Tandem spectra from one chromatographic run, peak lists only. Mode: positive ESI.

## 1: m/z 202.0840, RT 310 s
202.0844,100
184.0755,14
128.1074,10
160.1708,8
129.8535,7
131.9748,7
137.9709,7
126.9865,6

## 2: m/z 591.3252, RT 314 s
230.1389,100
203.1028,73
277.1906,56
307.2016,47
305.1859,42
335.1972,41
212.1288,37
325.2118,28
164.1071,27
194.1178,24
248.1487,23
343.2238,15
353.2066,12
371.2183,12

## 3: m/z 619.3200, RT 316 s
245.1134,100
216.1233,37
293.1860,31
321.1810,29
263.1756,25
311.1957,19
291.1702,18
265.1909,14
180.1023,13
212.1286,12
329.2073,11
230.1390,10
164.1072,9
535.2769,8

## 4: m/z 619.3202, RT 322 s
245.1134,100
216.1234,43
263.1756,41
321.1817,31
293.1860,30
291.1700,27
311.1960,16
212.1283,15
150.0917,12
164.1072,12
234.1335,12
230.1396,10
329.2069,10
194.1180,10

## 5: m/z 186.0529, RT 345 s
109.0649,100
186.0529,96
84.9600,51
169.0863,27
81.0702,16
123.0805,13
102.9702,11
145.0010,6
143.9968,6
86.0964,5
111.0444,4
162.9682,4
120.9806,4
116.0701,3

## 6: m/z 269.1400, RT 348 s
181.0838,100
123.0417,56
211.8699,4
192.0105,3

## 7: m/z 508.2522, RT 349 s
424.2084,100
265.1179,29
150.0917,28
436.2084,25
293.1131,22
454.2190,10
325.1392,10
279.1348,10
305.1126,9
216.1236,7
132.1017,7
311.1247,6
230.1387,5
198.1117,5

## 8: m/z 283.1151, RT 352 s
283.1139,100
188.0707,97
146.0601,51
209.0785,22
96.0446,12
195.0999,9
265.1026,8
144.0805,7
118.0656,4

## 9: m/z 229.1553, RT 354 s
229.1549,100
183.0919,39
183.1496,4
105.0699,2
199.0638,2
195.9934,2

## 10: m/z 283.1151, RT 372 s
283.1117,100
209.0788,88
266.1006,59
238.1061,20
123.0416,4
136.0755,3
170.0617,3
105.8819,3
126.1453,3

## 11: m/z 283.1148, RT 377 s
283.1115,100
209.0786,48
266.1009,21
238.1058,6
265.0965,4
125.0209,3

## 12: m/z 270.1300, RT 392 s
270.1335,100
252.1232,86
124.0394,83
196.0605,53
164.0346,6
172.1203,3

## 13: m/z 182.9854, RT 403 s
113.9637,100
131.9742,49
123.0804,46
159.9693,35
141.9586,30
90.9478,18
95.0855,16
148.9772,6
137.0957,6
165.0198,6
165.0914,5
130.9662,5
119.0856,4
125.9610,4

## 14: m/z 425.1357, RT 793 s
425.1361,100
90.9767,24
220.9348,20
288.9215,11
193.8865,3
149.9515,2

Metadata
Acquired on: Q-Exactive
Preparation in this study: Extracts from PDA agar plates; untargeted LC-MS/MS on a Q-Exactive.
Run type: medium control
Medium: PDA agar
Study: Fusarium - Serratia Interaction
